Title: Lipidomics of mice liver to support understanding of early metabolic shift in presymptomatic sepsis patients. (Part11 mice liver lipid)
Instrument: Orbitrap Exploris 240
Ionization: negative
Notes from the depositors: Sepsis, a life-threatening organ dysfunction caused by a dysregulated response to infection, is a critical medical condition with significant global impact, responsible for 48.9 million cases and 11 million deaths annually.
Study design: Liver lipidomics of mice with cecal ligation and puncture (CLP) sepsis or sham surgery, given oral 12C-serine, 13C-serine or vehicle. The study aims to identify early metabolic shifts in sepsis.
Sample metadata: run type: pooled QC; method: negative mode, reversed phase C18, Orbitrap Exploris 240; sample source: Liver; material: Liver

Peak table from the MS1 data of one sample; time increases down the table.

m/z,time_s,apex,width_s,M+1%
927.521,352,1.7e5,7,-
894.089,352,1.7e5,6,-
859.534,353,1.6e6,7,49
819.130,353,1.7e5,5,-
836.544,354,5.0e5,7,55
939.161,355,1.2e6,7,-
893.091,355,2.0e5,9,-
892.010,355,1.6e5,6,-
940.161,356,1.2e6,6,74
917.020,356,2.2e5,6,-
868.531,356,8.3e5,9,64
889.064,356,6.0e5,7,81
672.099,356,4.9e5,7,68
904.116,356,3.3e5,8,-
998.488,356,2.8e5,8,-
744.175,356,2.6e5,7,-
654.087,356,2.1e5,6,46
818.115,356,2.1e5,5,-
872.079,356,1.6e5,5,-
815.141,357,6.8e5,7,54
909.088,357,6.2e5,7,-
905.113,357,5.6e5,7,71
930.501,357,5.2e5,8,45
835.031,357,3.7e5,6,67
834.035,357,3.5e5,5,-
653.088,357,2.5e5,6,-
891.009,357,1.6e5,7,-
1487.286,357,1.3e6,5,139
831.112,357,1.2e6,8,71
802.122,357,9.4e5,6,66
671.099,357,6.6e5,7,-
910.089,357,6.0e5,7,61
811.127,357,4.9e5,7,49
833.034,357,3.9e5,7,-
936.517,357,3.4e5,7,56
790.515,357,3.3e5,10,-
927.093,357,3.3e5,5,-
828.154,357,2.8e5,8,81
852.507,357,2.5e5,6,-
894.081,357,2.4e5,8,-
930.012,357,2.3e5,7,-
916.017,357,2.1e5,6,-
902.113,357,1.9e5,9,-
841.030,357,1.8e5,5,61
903.028,357,1.7e5,6,-
888.062,358,1.0e6,7,-
903.116,358,4.4e5,8,-
873.999,358,3.5e5,7,67
826.060,358,3.0e5,5,66
938.041,358,2.1e5,7,-
928.013,358,2.1e5,7,87
858.502,358,2.0e5,5,-
915.018,358,1.8e5,6,-
914.014,358,1.8e5,7,-
999.491,359,2.1e5,8,-
918.020,359,1.8e5,6,-
836.105,359,1.7e5,6,-
813.172,359,1.7e5,4,-
1069.095,360,2.7e5,5,-
204.974,360,1.8e5,5,-
956.122,361,4.7e5,8,60
1071.090,361,2.3e5,3,60
953.122,361,1.1e6,14,96
1067.113,361,1.9e5,3,-
856.040,362,1.2e6,3,43
817.152,362,1.1e6,4,68
918.547,362,9.5e5,8,-
854.041,362,8.9e5,2,-
980.517,362,5.3e5,5,-
916.464,362,3.1e5,4,-
874.100,363,1.0e6,3,-
878.124,363,3.6e5,3,-
967.104,363,1.6e6,14,-
969.103,363,1.2e6,8,59
854.494,363,4.3e5,7,-
1048.505,363,3.0e5,5,-
976.133,364,1.3e6,5,-
919.550,364,6.3e5,5,-
773.204,364,6.1e5,4,-
840.532,364,4.7e5,5,-
892.532,364,4.4e5,5,-
986.534,364,3.0e5,5,-
639.127,365,8.5e5,5,-
567.088,365,8.4e5,4,53
953.177,365,6.2e5,15,-
961.073,365,5.0e5,4,-
978.131,366,1.0e6,5,-
990.208,366,8.7e5,4,85
989.209,366,7.8e5,5,-
931.134,367,6.5e5,10,-
960.139,367,5.7e5,8,-
945.203,367,1.3e6,5,-
203.074,367,1.2e6,9,-
913.192,367,1.2e6,5,-
201.071,367,1.1e6,7,-
911.194,367,9.6e5,6,88
921.179,367,7.4e5,9,66
1003.093,367,6.1e5,7,-
219.557,367,4.6e5,6,-
581.139,367,4.5e5,3,-
